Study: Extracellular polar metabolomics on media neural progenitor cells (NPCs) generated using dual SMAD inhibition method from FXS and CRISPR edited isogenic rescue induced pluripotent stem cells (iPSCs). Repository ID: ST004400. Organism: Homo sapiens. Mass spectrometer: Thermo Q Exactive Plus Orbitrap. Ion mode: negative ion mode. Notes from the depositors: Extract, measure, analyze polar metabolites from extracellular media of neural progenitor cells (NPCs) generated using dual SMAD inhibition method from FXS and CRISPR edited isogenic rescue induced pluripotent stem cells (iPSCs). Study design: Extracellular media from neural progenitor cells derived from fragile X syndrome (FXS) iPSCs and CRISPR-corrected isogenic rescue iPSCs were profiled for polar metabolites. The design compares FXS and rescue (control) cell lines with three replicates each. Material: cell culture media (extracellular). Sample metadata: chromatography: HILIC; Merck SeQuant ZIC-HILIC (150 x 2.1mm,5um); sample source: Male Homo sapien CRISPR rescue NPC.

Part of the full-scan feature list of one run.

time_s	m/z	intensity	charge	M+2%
120	265.108	7.0e4	-	-
120	192.077	6.6e4	-	-
120	84.044	6.4e4	-	-
121	367.065	1.9e5	1	-
122	208.934	4.0e5	-	-
122	167.836	1.3e5	-	-
122	190.061	7.8e4	-	-
122	177.055	7.0e4	-	-
122	195.067	6.9e4	-	-
122	211.133	6.9e4	-	-
122	168.049	6.7e4	-	-
122	124.059	5.9e4	-	-
123	417.156	7.7e4	1	-
123	171.831	6.7e4	-	-
123	253.145	6.4e4	-	-
123	130.035	5.9e4	-	-
125	181.053	3.8e5	-	-
125	137.023	1.0e5	-	-
125	288.909	7.7e4	-	-
125	125.071	7.2e4	-	-
125	236.078	6.3e4	-	-
125	249.032	1.2e5	1	-
126	158.126	8.5e4	-	-
126	219.088	7.8e4	-	-
126	273.135	6.8e4	-	-
126	283.134	6.2e4	-	-
126	167.045	6.1e4	-	-
128	139.039	7.3e4	-	-
129	140.071	7.7e4	-	-
129	150.055	7.1e4	-	-
129	220.101	7.7e4	-	-
131	98.035	1.8e5	-	-
131	115.014	1.6e5	-	-
131	106.036	1.2e5	-	-
131	123.066	1.1e5	-	-
131	93.044	1.0e5	-	-
131	218.104	1.0e5	-	-
131	96.044	9.8e4	-	-
131	144.019	9.0e4	-	-
131	122.054	8.0e4	-	-
131	106.048	7.7e4	-	-
131	124.059	7.4e4	-	-
131	126.030	6.5e4	-	-
131	181.071	6.4e4	-	-
131	154.959	6.2e4	-	-
131	134.054	6.2e4	-	-
131	99.055	6.1e4	-	-
131	164.057	6.0e4	-	-
132	105.959	2.1e5	-	-
132	201.113	8.4e4	-	-
132	175.025	7.2e4	-	-
132	149.071	6.2e4	-	-
132	277.018	9.7e4	1	-
133	227.108	2.9e5	1	-
133	79.956	1.5e5	-	-
133	154.983	8.7e4	-	-
133	163.075	7.8e4	-	-
133	188.038	6.4e4	-	-
134	251.092	4.0e5	1	-
135	351.034	1.9e5	1	-
135	187.006	9.8e4	-	-
135	345.207	6.3e4	1	-
135	151.014	6.0e4	-	-
136	96.984	7.6e4	-	-
136	141.091	6.3e4	-	-
138	242.176	2.9e5	1	-
138	195.905	8.6e4	-	-
138	197.093	7.6e4	-	-
138	136.990	7.4e4	-	-
138	114.935	6.3e4	-	-
138	229.941	1.1e5	-	-
139	129.091	6.2e5	-	-
139	399.109	3.6e5	1	3
139	203.001	3.4e5	-	-
139	199.050	1.9e5	-	-
139	213.077	8.9e4	-	-
139	179.034	7.2e4	-	-
139	270.101	6.3e4	-	-
139	310.902	5.9e4	-	-
139	229.108	5.9e4	-	-
139	165.018	5.8e4	-	-
139	415.140	1.2e5	1	-
139	514.285	7.4e4	1	-
141	207.012	6.6e5	-	-
141	116.927	6.2e5	-	-
141	194.905	5.1e5	-	-
141	171.102	4.9e5	-	-
141	185.027	2.3e5	-	-
141	194.939	1.3e5	-	-
141	145.086	1.1e5	-	-
141	292.892	9.6e4	-	-
141	139.974	8.4e4	-	-
141	221.104	8.0e4	-	-
141	138.055	8.0e4	-	-
141	164.034	7.1e4	-	-
141	170.081	6.6e4	-	-
141	241.108	6.5e4	-	-
141	272.883	6.0e4	-	-
142	231.124	3.1e5	-	-
142	215.959	1.9e5	-	-
